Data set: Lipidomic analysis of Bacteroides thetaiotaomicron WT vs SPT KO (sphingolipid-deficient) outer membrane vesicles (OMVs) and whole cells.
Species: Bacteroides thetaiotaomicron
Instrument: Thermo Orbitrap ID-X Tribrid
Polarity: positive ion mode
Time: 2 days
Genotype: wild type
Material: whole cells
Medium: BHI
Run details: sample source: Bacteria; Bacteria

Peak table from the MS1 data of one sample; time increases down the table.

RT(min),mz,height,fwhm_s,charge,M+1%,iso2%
3.96,679.323,1.2e5,2,2,82,-
3.96,395.241,8.5e4,5,-,-,-
3.96,322.274,3.2e5,2,1,20,-
3.96,344.256,3.1e5,2,-,-,-
3.96,367.246,1.3e5,3,-,-,-
3.96,341.094,9.9e4,2,-,-,-
3.97,413.288,2.8e5,2,1,23,-
3.97,314.305,2.6e5,4,1,18,-
3.97,338.909,2.0e5,15,-,-,-
3.97,326.305,9.4e4,3,1,28,-
3.97,297.204,6.6e4,2,-,-,-
3.98,674.505,4.9e5,3,1,30,10
3.98,256.300,3.4e5,2,1,18,-
3.98,259.165,1.5e5,2,-,-,-
3.98,293.209,1.3e5,4,-,-,-
3.98,346.908,1.2e5,13,-,-,-
3.98,284.295,1.2e5,2,-,-,-
3.98,352.925,1.1e5,49,-,-,-
3.98,337.235,9.0e4,2,-,-,-
3.98,324.287,8.9e4,2,-,-,-
3.98,587.717,8.9e4,2,-,-,-
3.98,496.898,8.7e4,2,-,-,-
3.98,488.899,8.2e4,13,-,-,-
3.98,585.719,8.1e4,2,-,-,-
3.98,589.715,7.7e4,2,-,-,-
3.98,297.242,7.4e4,4,-,-,-
3.98,643.312,7.2e4,2,2,109,-
3.98,434.297,7.0e4,2,-,-,-
3.98,716.479,7.0e4,2,-,-,-
3.98,317.211,6.7e4,2,-,-,-
3.98,565.735,6.6e4,2,-,-,-
3.98,518.853,6.5e4,2,-,-,-
3.98,281.051,1.3e5,2,-,-,-
3.98,305.220,1.1e5,4,-,-,-
3.98,376.306,1.0e5,4,-,-,-
3.98,335.125,9.0e4,2,-,-,-
3.98,343.173,8.7e4,8,-,-,-
3.98,271.048,7.9e4,2,-,-,-
3.98,269.211,7.1e4,2,-,-,-
3.99,223.064,3.9e5,2,-,-,-
3.99,297.083,1.6e5,2,-,-,-
3.99,297.046,1.5e5,2,-,-,-
3.99,257.033,1.2e5,2,-,-,-
3.99,265.214,1.0e5,4,-,-,-
3.99,299.062,9.5e4,2,-,-,-
3.99,722.341,9.4e4,2,2,93,-
3.99,255.054,7.8e4,1,-,-,-
3.99,243.017,7.3e4,2,-,-,-
3.99,311.126,3.5e5,2,1,14,-
3.99,339.373,2.0e5,3,1,23,-
3.99,458.234,1.9e5,2,1,24,-
3.99,387.113,1.5e5,2,-,-,-
3.99,593.247,1.2e5,2,-,-,-
3.99,455.100,1.1e5,2,1,23,-
3.99,364.147,1.1e5,2,-,-,-
3.99,517.070,1.0e5,2,-,-,-
3.99,588.291,9.9e4,2,-,-,-
3.99,310.235,9.3e4,2,-,-,-
3.99,225.221,7.3e4,3,-,-,-
3.99,449.083,6.8e4,2,-,-,-
3.99,435.067,6.5e4,2,-,-,-
4.00,373.097,2.7e5,2,1,11,-
4.00,355.368,2.4e5,3,1,24,-
4.00,337.136,2.1e5,2,-,-,-
4.00,441.084,1.5e5,2,-,-,-
4.00,253.180,9.9e4,5,-,-,-
4.00,353.151,8.7e4,4,-,-,-
4.00,332.331,7.0e4,2,-,-,-
4.00,503.055,6.6e4,2,-,-,-
4.01,334.310,3.3e5,2,1,20,-
4.01,801.371,2.1e5,2,2,85,-
4.01,579.293,1.4e5,2,1,29,-
4.01,223.096,8.2e4,2,-,-,-
4.01,339.251,1.2e5,2,1,17,-
4.02,441.282,4.4e5,4,1,23,-
4.02,256.264,4.1e5,2,1,16,-
4.02,306.204,2.5e5,4,1,17,-
4.02,205.086,1.7e5,3,-,-,-
4.03,450.193,3.7e5,2,1,20,-
4.03,518.180,3.6e5,2,1,18,-
4.03,456.210,3.3e5,2,1,24,-
4.03,238.253,3.3e5,2,1,15,-
4.03,496.198,2.4e5,2,1,23,-
4.03,510.214,1.6e5,2,1,26,-
4.03,239.164,1.5e5,2,1,16,-
4.03,580.151,1.4e5,3,-,-,-
4.03,823.484,1.4e5,2,1,35,-
4.03,586.168,1.3e5,3,1,25,-
4.03,594.167,1.3e5,2,1,22,-
4.03,285.225,1.1e5,6,-,-,-
4.03,394.236,9.2e4,2,-,-,-
4.03,662.154,8.8e4,2,1,21,-
4.03,861.431,8.4e4,2,-,-,-
4.03,600.183,8.1e4,3,-,-,-
4.03,431.421,7.6e4,2,-,-,-
4.03,440.358,3.5e5,3,1,24,-
4.03,288.269,2.3e5,2,1,19,-
4.03,371.222,2.2e5,2,1,23,-
4.03,327.214,2.2e5,3,1,16,-
4.03,305.232,1.8e5,3,1,15,-
4.03,532.196,1.6e5,2,-,-,-
4.03,314.269,9.6e4,2,-,-,-
4.03,765.360,7.9e4,2,2,65,-
4.03,277.237,6.8e4,2,-,-,-
4.03,648.138,6.6e4,2,-,-,-
4.04,366.285,3.0e5,3,1,16,-
4.04,315.196,2.8e5,2,1,19,-
4.04,321.263,2.0e5,2,1,18,-
4.04,349.259,1.4e5,3,-,-,-
4.04,328.261,1.2e5,2,-,-,-
4.04,322.259,9.4e4,3,-,-,-
4.04,500.319,8.6e4,2,-,-,-
4.04,244.227,7.9e4,2,-,-,-
4.05,269.248,1.3e5,3,1,15,-
4.05,338.290,7.7e4,2,-,-,-
4.05,470.369,6.8e4,2,-,-,-
4.05,251.201,1.5e5,2,1,27,-
4.05,844.389,1.4e5,2,2,94,-
4.05,308.256,1.1e5,2,-,-,-
4.05,514.395,6.7e4,2,-,-,-
4.06,301.216,1.3e5,2,1,24,-
4.06,423.236,1.2e5,2,1,32,-
4.06,418.280,8.8e4,2,-,-,-
4.06,499.099,6.7e4,2,-,-,-
4.07,318.300,3.3e5,2,1,16,-
4.07,343.132,2.7e5,2,1,18,-
4.07,401.167,2.1e5,2,1,16,-
4.07,298.347,1.8e5,2,1,23,-
4.07,405.102,1.7e5,2,1,17,-
4.07,473.089,1.2e5,2,1,22,-
4.07,607.302,1.1e5,2,2,79,-
4.07,437.128,9.7e4,2,-,-,-
4.07,321.149,9.3e4,2,-,-,-
4.07,487.105,9.0e4,2,-,-,-
4.07,419.118,8.9e4,2,-,-,-
4.07,549.075,8.6e4,2,-,-,-
4.07,332.331,6.8e4,3,-,-,-
4.07,732.547,2.3e5,4,1,39,10
4.07,315.157,1.5e5,4,-,-,-
4.07,310.201,9.7e4,2,-,-,-
4.07,372.347,9.0e4,4,1,36,-
4.07,456.272,8.8e4,3,-,-,-
4.07,241.264,8.1e4,2,-,-,-
4.07,293.175,8.1e4,4,-,-,-
4.08,350.267,4.6e5,2,1,19,-
4.08,285.242,2.6e5,3,1,21,-
4.08,228.196,1.9e5,3,1,12,-
4.08,320.256,1.6e5,4,1,14,-
4.08,293.209,8.5e4,3,-,-,-
4.08,367.167,6.9e4,2,-,-,-
4.09,352.321,3.9e5,4,1,25,-
4.09,318.279,8.0e4,2,1,32,-
4.09,267.172,3.4e5,2,1,11,-
4.09,413.230,1.3e5,2,1,16,-
4.09,887.407,1.1e5,2,2,75,-
4.10,324.251,3.7e5,2,1,20,-
4.10,302.269,3.0e5,2,1,19,-
4.10,310.235,1.4e5,2,-,-,-
4.10,281.247,7.2e4,2,-,-,-
4.10,424.327,7.0e4,2,-,-,-
4.11,280.261,3.4e5,2,1,14,-
4.11,273.185,2.7e5,2,1,15,-
4.11,339.251,1.9e5,3,1,24,-
4.11,361.222,1.7e5,2,1,17,-
4.11,267.229,1.4e5,2,-,-,-
4.11,313.274,1.1e5,2,-,-,-
4.11,417.309,3.1e5,2,1,27,-
4.11,383.204,2.9e5,2,1,19,-
4.11,395.327,2.6e5,2,1,33,-
4.11,329.317,8.8e4,2,-,-,-
4.12,360.347,3.2e5,2,1,21,-
4.12,317.157,2.2e5,5,1,12,-
4.12,225.221,2.0e5,3,1,17,-
4.12,333.201,1.9e5,2,1,17,-
4.12,650.320,1.9e5,2,2,56,-
4.12,387.206,1.7e5,2,1,19,-
4.12,409.188,1.3e5,2,-,-,-
4.12,463.159,1.1e5,2,-,-,-
4.12,539.145,8.6e4,2,-,-,-
4.12,393.181,8.2e4,2,-,-,-
4.12,403.280,7.3e4,2,-,-,-
4.12,457.142,6.8e4,2,-,-,-
4.12,477.175,6.5e4,2,-,-,-
4.13,395.172,1.9e5,2,-,-,-
4.13,291.253,1.7e5,3,1,17,-
4.13,373.190,1.4e5,3,1,20,-
4.13,471.158,7.1e4,2,-,-,-
4.13,355.224,3.8e5,2,1,17,-
4.13,366.285,7.9e4,3,-,-,-
4.14,371.241,4.2e5,2,1,19,-
4.14,335.279,2.4e5,4,1,21,-
4.14,249.185,1.7e5,6,1,21,-
4.14,352.306,1.6e5,4,1,22,-
4.14,410.311,7.0e4,3,-,-,-
4.14,454.338,6.5e4,2,-,-,-
4.15,307.188,2.8e5,6,1,16,-
4.15,527.261,1.9e5,2,1,22,-
4.15,391.141,1.4e5,7,-,-,-
4.15,413.123,9.0e4,7,-,-,-
4.15,498.364,7.0e4,2,-,-,-
